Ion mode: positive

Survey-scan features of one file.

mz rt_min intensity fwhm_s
519.450 17.37 3.3e1 3
563.523 17.38 4.9e1 4
644.614 17.38 4.7e1 3
591.557 17.38 4.2e1 15
512.518 17.38 3.5e1 3
355.278 17.38 3.2e1 8
559.491 17.38 2.9e1 7
653.658 17.38 2.7e1 12
494.459 17.38 2.6e1 8
265.966 17.38 2.6e1 9
530.459 17.38 2.2e1 5
515.412 17.38 1.6e1 5
735.713 17.38 8.1e0 5
593.577 17.39 4.2e1 5
691.505 17.39 3.8e1 5
677.669 17.39 3.1e1 6
626.654 17.39 2.6e1 4
528.535 17.39 2.4e1 9
577.409 17.39 1.9e1 4
505.437 17.39 1.5e1 3
486.503 17.39 1.5e1 7
534.490 17.39 3.7e1 3
487.356 17.39 3.7e1 6
570.600 17.39 2.7e1 4
707.487 17.39 2.6e1 4
565.545 17.40 5.0e1 12
656.601 17.40 3.8e1 6
569.565 17.40 3.5e1 5
545.466 17.40 2.6e1 7
544.479 17.40 2.5e1 13
498.490 17.40 2.4e1 5
517.461 17.40 1.4e1 5
704.702 17.41 4.2e1 4
682.628 17.41 3.3e1 5
525.518 17.41 3.0e1 4
719.525 17.41 2.7e1 8
584.614 17.41 2.5e1 5
679.680 17.41 2.2e1 6
597.498 17.41 1.7e1 4
707.709 17.41 1.6e1 8
514.534 17.41 1.3e1 3
560.511 17.42 4.4e1 8
595.590 17.42 4.3e1 8
443.326 17.42 4.2e1 9
577.550 17.43 3.3e1 6
527.423 17.43 1.3e1 5
414.277 17.43 1.3e1 4
420.331 17.43 8.1e0 5
644.588 17.44 4.7e1 5
526.526 17.44 4.3e1 6
537.509 17.44 3.8e1 11
651.643 17.44 3.8e1 9
702.689 17.44 3.7e1 5
663.665 17.44 2.8e1 9
391.285 17.44 2.3e1 5
542.432 17.44 1.8e1 3
697.629 17.44 1.8e1 6
410.355 17.44 1.8e1 5
158.963 17.44 1.4e1 7
394.346 17.44 1.3e1 10
712.641 17.45 2.9e1 3
706.711 17.45 2.5e1 5
557.466 17.45 2.4e1 6
436.363 17.45 1.4e1 7
674.639 17.45 5.0e1 7
512.505 17.45 3.9e1 7
597.606 17.45 3.8e1 7
587.511 17.45 3.6e1 3
702.673 17.45 3.4e1 9
625.634 17.45 3.0e1 6
679.472 17.45 1.6e1 4
470.468 17.45 1.5e1 4
250.178 17.45 1.5e1 5
549.500 17.46 4.4e1 4
522.497 17.46 4.4e1 3
401.293 17.46 4.1e1 4
611.631 17.46 3.6e1 5
492.443 17.46 2.3e1 2
705.690 17.46 2.1e1 7
173.072 17.46 1.5e1 6
762.709 17.46 1.1e1 4
372.276 17.46 8.1e0 7
642.582 17.47 3.5e1 9
570.576 17.47 3.1e1 7
523.479 17.47 2.6e1 4
535.501 17.47 2.5e1 5
708.726 17.47 2.3e1 4
540.535 17.48 5.5e1 5
508.473 17.48 4.2e1 5
217.106 17.48 3.8e1 6
732.734 17.48 2.0e1 7
495.459 17.48 1.8e1 5
481.433 17.48 1.7e1 5
562.520 17.49 5.0e1 6
603.559 17.49 4.3e1 12
567.556 17.49 3.9e1 7
589.544 17.49 3.5e1 13
525.502 17.49 2.9e1 5
406.323 17.49 2.8e1 11
626.642 17.49 2.5e1 10
